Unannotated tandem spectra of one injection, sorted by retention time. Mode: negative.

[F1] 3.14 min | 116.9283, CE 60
m/z|I(rel)
73.029|36
99.926|836
116.929|999

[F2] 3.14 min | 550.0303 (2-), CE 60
m/z|I(rel)
91.458|322
95.014|501
123.009|604
125.024|492
145.029|286
161.025|261
163.040|162
173.024|224
189.020|166
201.019|223
203.036|189
215.000|165
229.015|250
247.025|222
249.041|167
257.009|176
273.005|168
275.020|533
299.992|198
300.998|999
425.016|205
466.024|191

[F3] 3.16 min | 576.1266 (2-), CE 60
m/z|I(rel)
97.030|50
109.029|185
122.037|68
123.045|283
125.024|999
133.030|140
137.024|98
151.040|327
161.024|285
164.012|85
175.040|110
177.019|90
199.040|65
205.050|58
217.051|66
243.030|186
245.045|79
245.082|51
255.030|59
287.056|100
289.072|266
407.076|100

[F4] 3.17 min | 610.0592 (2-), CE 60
m/z|I(rel)
109.029|288
123.009|164
124.017|152
125.024|806
137.024|555
139.040|214
145.029|189
161.024|167
165.019|156
167.035|271
179.035|140
201.020|192
229.013|232
245.009|151
249.040|203
257.010|167
275.020|536
299.991|189
300.999|999
305.067|445
467.025|388
493.004|404

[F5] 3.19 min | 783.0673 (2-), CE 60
m/z|I(rel)
145.029|73
163.040|48
173.024|61
185.024|48
201.019|89
203.035|63
229.014|150
245.009|40
249.040|63
257.009|106
258.017|50
275.020|394
283.997|60
299.991|61
300.999|999
783.068|125

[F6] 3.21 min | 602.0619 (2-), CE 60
m/z|I(rel)
109.029|284
123.045|263
125.024|271
137.024|249
145.030|164
151.040|194
173.024|134
201.019|189
203.071|133
229.014|227
245.009|145
245.082|244
249.040|257
257.009|137
273.004|127
275.020|622
289.072|503
299.991|164
300.999|999
314.007|155
467.026|425
493.005|374

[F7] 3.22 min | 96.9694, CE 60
m/z|I(rel)
78.959|999
96.970|92

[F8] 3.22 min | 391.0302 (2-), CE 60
m/z|I(rel)
95.014|95
117.035|136
123.009|138
124.017|135
125.024|327
133.030|100
145.030|255
147.046|127
161.025|122
163.040|130
169.014|223
173.025|163
185.024|93
191.035|90
201.019|168
203.035|133
229.014|300
257.009|155
258.017|97
275.020|483
300.999|999
391.032|115

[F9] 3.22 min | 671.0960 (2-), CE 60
m/z|I(rel)
109.030|232
123.045|377
125.025|820
137.024|184
139.225|163
151.040|168
161.025|282
201.020|241
245.083|255
255.029|187
275.020|216
289.072|801
299.019|308
301.000|999
315.017|180
407.078|400
444.785|165
484.963|165
620.128|188
631.207|182
800.853|189
885.252|186

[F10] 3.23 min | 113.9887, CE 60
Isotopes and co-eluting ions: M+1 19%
m/z|I(rel)
68.996|999
69.999|970
113.989|48

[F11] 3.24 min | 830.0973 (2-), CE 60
m/z|I(rel)
123.008|213
125.024|981
137.024|352
145.029|255
151.040|230
161.024|664
177.019|291
229.014|326
231.030|227
245.009|259
245.082|218
247.026|203
249.041|437
273.005|260
275.017|550
289.071|872
290.076|204
299.991|361
300.998|999
407.078|548
467.027|297
493.006|434

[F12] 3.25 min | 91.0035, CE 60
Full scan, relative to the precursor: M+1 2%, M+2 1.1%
m/z|I(rel)
53.838|780
61.096|839
65.997|999
73.426|805

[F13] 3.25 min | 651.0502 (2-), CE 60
m/z|I(rel)
91.460|469
109.029|371
123.045|254
125.024|269
137.025|268
145.030|226
151.040|215
177.020|154
189.019|154
201.019|186
229.014|161
231.030|194
245.008|151
245.082|264
249.040|310
257.009|164
275.019|561
289.072|687
300.999|999
457.024|390
467.026|382
493.005|461

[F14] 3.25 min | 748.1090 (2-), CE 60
m/z|I(rel)
109.029|49
123.045|58
125.024|93
137.024|62
145.029|79
151.040|41
163.040|41
169.014|56
173.024|55
185.024|42
201.019|63
203.035|88
229.014|108
231.030|76
249.040|300
257.010|54
275.020|241
283.995|57
289.071|82
299.991|78
300.999|999
302.003|73

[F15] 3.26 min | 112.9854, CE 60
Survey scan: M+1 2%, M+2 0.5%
m/z|I(rel)
68.996|999

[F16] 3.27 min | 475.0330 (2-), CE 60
m/z|I(rel)
95.014|358
117.035|105
123.009|428
125.024|300
145.029|192
147.045|81
161.024|110
169.015|145
173.024|138
175.040|94
185.025|118
189.019|103
191.035|87
201.020|167
203.036|118
229.014|323
245.008|84
257.009|201
273.005|91
275.020|393
300.999|999
391.032|200

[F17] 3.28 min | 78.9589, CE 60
m/z|I(rel)
62.964|6
78.959|999

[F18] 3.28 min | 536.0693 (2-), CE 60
m/z|I(rel)
109.029|45
117.035|40
123.046|75
125.025|46
133.030|47
145.030|89
151.040|63
163.040|64
173.025|70
185.024|65
201.020|64
229.014|95
231.031|49
249.041|131
257.010|46
275.020|227
283.995|77
289.073|67
299.990|75
300.999|999
302.003|64
421.042|45

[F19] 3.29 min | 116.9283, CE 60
m/z|I(rel)
71.050|68
73.030|49
99.926|869
116.929|999

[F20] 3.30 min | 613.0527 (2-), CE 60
m/z|I(rel)
123.045|152
137.024|205
145.030|151
161.025|146
173.024|123
200.012|94
201.020|80
203.035|82
228.007|76
229.015|238
231.030|82
245.010|82
249.040|112
257.010|104
275.019|363
289.073|142
299.991|190
300.999|999
311.054|74
322.980|270
440.988|99
482.993|76

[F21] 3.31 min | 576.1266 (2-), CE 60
m/z|I(rel)
89.807|114
91.458|288
91.463|235
102.177|126
106.257|127
112.966|118
116.579|121
123.046|220
125.024|999
126.970|122
137.025|135
151.040|236
161.024|291
209.010|134
221.426|128
221.773|132
289.072|353
293.920|141
319.634|135
399.685|135
404.040|160
621.944|144

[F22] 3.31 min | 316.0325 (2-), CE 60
m/z|I(rel)
59.014|106
67.019|95
78.011|180
79.019|97
91.462|274
95.014|313
107.014|260
123.009|680
124.017|957
125.024|999
140.012|99
141.020|110
166.998|230
168.006|144
169.014|655
201.019|137
211.025|188
229.014|134
275.020|128
300.999|714
307.029|174
316.032|367

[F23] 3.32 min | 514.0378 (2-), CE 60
m/z|I(rel)
73.827|306
88.849|308
91.457|999
91.464|811
95.079|292
125.025|434
174.098|325
177.019|382
203.035|500
231.030|475
238.529|362
249.040|935
275.018|479
301.002|758
420.937|376
455.887|408
578.822|431
645.418|389

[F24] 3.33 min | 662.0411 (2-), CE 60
m/z|I(rel)
109.029|125
123.045|87
125.024|110
137.024|350
173.025|100
189.020|87
201.019|116
228.006|91
229.014|131
231.030|101
245.009|128
249.041|98
257.009|103
275.020|359
289.072|198
299.992|151
300.999|999
322.981|233
425.017|127
457.025|153
458.993|88
667.004|84

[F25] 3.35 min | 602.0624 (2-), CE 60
m/z|I(rel)
109.029|307
123.045|305
125.024|270
137.024|282
145.030|280
151.040|201
159.045|142
173.025|135
201.019|167
203.036|128
229.014|240
231.030|132
245.009|161
245.082|276
249.039|332
257.009|172
275.020|639
289.072|553
299.991|204
300.999|999
467.025|545
493.005|378

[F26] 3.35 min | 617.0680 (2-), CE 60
m/z|I(rel)
117.035|87
123.045|99
125.024|147
147.046|81
159.045|89
161.025|113
172.016|76
173.024|93
175.040|88
185.025|97
189.019|122
201.020|88
203.035|119
217.014|117
229.014|116
231.029|141
245.009|91
249.040|402
275.020|270
299.991|114
300.999|999
566.865|71

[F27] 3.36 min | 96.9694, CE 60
m/z|I(rel)
78.959|999
96.970|91

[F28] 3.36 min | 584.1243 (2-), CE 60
m/z|I(rel)
91.458|133
93.034|80
109.029|181
121.030|120
122.037|88
123.045|238
125.024|999
133.030|64
137.025|118
139.040|61
149.024|83
151.040|240
161.024|192
165.019|91
167.035|132
175.040|164
177.020|266
243.030|210
245.045|60
287.056|108
289.072|289
407.078|133

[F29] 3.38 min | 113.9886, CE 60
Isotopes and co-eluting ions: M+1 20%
m/z|I(rel)
68.996|999
69.999|933
113.989|55

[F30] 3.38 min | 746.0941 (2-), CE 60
m/z|I(rel)
109.030|234
123.045|278
125.024|999
137.024|382
151.040|188
161.025|379
173.025|146
175.040|139
177.020|276
229.014|219
245.045|146
249.038|201
275.019|272
289.072|604
290.075|194
300.998|603
337.151|152
407.078|355
408.080|175
467.027|217
493.006|374
1271.817|159

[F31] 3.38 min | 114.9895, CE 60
m/z|I(rel)
68.996|999
97.931|65

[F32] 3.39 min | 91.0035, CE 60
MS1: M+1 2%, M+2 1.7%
m/z|I(rel)
88.997|999

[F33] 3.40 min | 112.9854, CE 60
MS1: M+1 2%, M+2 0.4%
m/z|I(rel)
68.996|999

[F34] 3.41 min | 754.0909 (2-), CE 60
m/z|I(rel)
109.029|348
120.460|238
125.025|999
137.025|343
149.751|250
175.040|291
177.019|946
289.072|703
301.000|850
407.078|960
467.029|462
493.004|597
883.955|302
1121.981|351

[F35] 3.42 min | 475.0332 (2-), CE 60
m/z|I(rel)
91.460|262
95.014|554
117.034|226
123.009|683
124.016|185
125.025|443
129.070|147
145.030|316
161.025|153
163.041|213
169.014|182
173.024|247
189.019|219
199.001|142
201.020|162
229.015|464
257.009|265
275.020|488
300.999|999
362.028|237
391.031|358
739.765|190

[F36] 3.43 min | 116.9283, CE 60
m/z|I(rel)
73.030|49
99.926|885
116.929|999

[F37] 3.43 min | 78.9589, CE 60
m/z|I(rel)
62.964|10
78.959|999

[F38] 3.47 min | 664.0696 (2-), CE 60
m/z|I(rel)
109.029|349
123.009|363
123.045|401
125.024|553
137.024|302
145.030|273
151.040|208
173.025|191
201.020|259
229.014|290
245.009|207
249.040|310
273.004|244
274.012|196
275.020|587
289.072|541
299.990|306
300.999|999
314.006|189
457.024|196
467.025|374
493.005|389

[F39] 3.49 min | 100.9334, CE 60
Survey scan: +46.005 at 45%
m/z|I(rel)
59.014|39
73.029|114
83.931|218
100.934|999

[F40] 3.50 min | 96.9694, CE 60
m/z|I(rel)
78.959|999
96.970|90

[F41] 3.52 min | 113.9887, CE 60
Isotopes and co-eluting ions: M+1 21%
m/z|I(rel)
68.996|999
69.999|965
113.989|52

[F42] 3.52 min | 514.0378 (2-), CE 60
m/z|I(rel)
95.014|251
123.009|257
124.017|156
125.024|288
145.030|318
159.045|190
161.025|207
163.040|200
173.025|227
175.040|184
177.019|206
189.020|155
191.035|212
201.019|195
203.035|430
229.014|271
231.030|284
248.033|434
249.040|999
274.011|196
275.021|359
300.999|602

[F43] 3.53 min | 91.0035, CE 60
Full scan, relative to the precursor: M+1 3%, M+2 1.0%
m/z|I(rel)
50.478|620
59.372|801
61.651|707
63.314|722
63.603|800
69.942|885
70.963|762
75.794|827
82.735|999

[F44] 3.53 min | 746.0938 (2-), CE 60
m/z|I(rel)
109.029|265
123.045|300
125.024|999
133.030|117
137.024|241
149.025|120
151.040|169
161.025|290
175.040|181
177.020|292
203.035|123
245.082|144
249.040|170
255.030|136
275.020|231
289.072|587
299.991|167
300.999|518
407.078|433
408.081|120
467.027|333
493.006|285

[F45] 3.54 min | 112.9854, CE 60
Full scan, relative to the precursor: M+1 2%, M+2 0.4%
m/z|I(rel)
68.996|999

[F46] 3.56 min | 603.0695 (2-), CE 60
m/z|I(rel)
91.462|739
109.030|414
123.009|262
123.045|511
125.024|804
137.024|355
151.040|342
159.045|248
163.040|235
169.015|359
175.040|354
229.014|350
245.081|349
249.041|585
257.010|273
275.020|907
289.072|584
299.019|286
299.990|245
300.999|999
315.015|286
343.011|372

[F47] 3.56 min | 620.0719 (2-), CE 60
m/z|I(rel)
95.014|76
123.009|143
123.046|85
125.024|112
133.029|71
145.030|81
149.025|61
161.024|70
185.023|71
201.019|98
229.014|123
231.030|99
249.041|173
255.876|65
257.010|82
275.020|230
289.071|84
299.991|124
300.999|999
457.736|65
1198.618|71
1209.714|67

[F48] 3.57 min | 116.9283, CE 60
m/z|I(rel)
73.029|41
99.926|865
116.929|999

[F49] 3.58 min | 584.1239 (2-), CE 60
m/z|I(rel)
86.913|65
93.035|78
109.029|166
121.029|142
122.037|94
123.045|189
125.024|999
133.030|94
137.024|169
149.025|91
151.040|201
161.025|183
167.035|91
167.346|58
173.820|72
175.040|105
177.019|305
243.030|178
283.023|76
289.073|218
407.075|156
1138.426|93

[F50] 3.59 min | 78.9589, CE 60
m/z|I(rel)
62.964|8
78.959|999

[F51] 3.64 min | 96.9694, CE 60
m/z|I(rel)
78.959|999
96.970|89

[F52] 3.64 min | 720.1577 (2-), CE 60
m/z|I(rel)
109.030|213
123.045|195
125.024|999
133.030|140
137.024|165
151.040|230
159.045|68
161.025|320
161.061|74
164.012|71
165.019|72
175.041|122
177.019|100
187.039|69
199.040|73
243.030|291
245.045|104
245.083|98
255.030|88
287.057|165
289.071|304
407.077|185

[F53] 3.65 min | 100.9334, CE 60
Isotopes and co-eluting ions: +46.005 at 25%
m/z|I(rel)
59.014|72
73.030|76
83.890|28
83.931|124
100.934|999

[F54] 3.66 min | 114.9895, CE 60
m/z|I(rel)
68.996|999
97.931|73

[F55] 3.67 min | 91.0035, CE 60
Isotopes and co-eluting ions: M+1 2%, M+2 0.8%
m/z|I(rel)
56.665|967
70.249|999

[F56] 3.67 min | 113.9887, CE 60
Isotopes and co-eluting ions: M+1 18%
m/z|I(rel)
68.996|999
69.999|969
113.989|51

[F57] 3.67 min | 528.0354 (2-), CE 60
m/z|I(rel)
95.014|336
106.211|201
117.035|201
123.009|600
125.025|554
142.431|196
145.030|404
173.024|410
174.969|245
175.041|215
191.035|277
201.020|251
229.014|346
275.020|780
299.993|278
300.999|999
359.804|269
427.373|239
453.011|247
491.075|217
1017.391|291
1044.883|288

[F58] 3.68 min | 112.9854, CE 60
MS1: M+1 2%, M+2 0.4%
m/z|I(rel)
68.996|999

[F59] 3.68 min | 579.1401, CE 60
m/z|I(rel)
61.077|663
321.271|829
363.908|979
365.071|999

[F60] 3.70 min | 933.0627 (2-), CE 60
m/z|I(rel)
145.029|82
173.024|51
185.024|52
201.020|75
229.014|92
245.009|57
257.009|55
273.005|51
275.019|113
283.996|60
298.983|56
299.991|125
300.999|999
302.002|73
425.015|111
450.993|71

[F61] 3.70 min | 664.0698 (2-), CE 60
m/z|I(rel)
95.014|287
109.029|357
123.009|347
123.045|298
125.024|474
137.024|306
145.030|264
151.040|230
161.025|183
173.025|220
175.040|224
201.020|221
229.014|250
245.009|279
249.039|397
275.019|616
289.072|557
299.991|248
300.999|999
457.023|232
467.026|316
493.005|391

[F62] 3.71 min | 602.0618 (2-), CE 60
m/z|I(rel)
109.030|314
123.045|280
125.024|268
137.024|254
145.030|226
151.040|180
173.025|152
175.040|145
201.019|170
203.035|170
229.014|210
231.030|146
245.082|191
249.040|254
257.009|163
275.020|601
289.072|493
299.991|250
300.999|999
457.023|160
467.025|441
493.004|377

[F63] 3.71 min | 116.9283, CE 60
m/z|I(rel)
73.029|55
99.926|856
116.929|999

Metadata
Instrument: Thermo Q Exactive Orbitrap
Run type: pooled QC
Method: negative mode
Sample: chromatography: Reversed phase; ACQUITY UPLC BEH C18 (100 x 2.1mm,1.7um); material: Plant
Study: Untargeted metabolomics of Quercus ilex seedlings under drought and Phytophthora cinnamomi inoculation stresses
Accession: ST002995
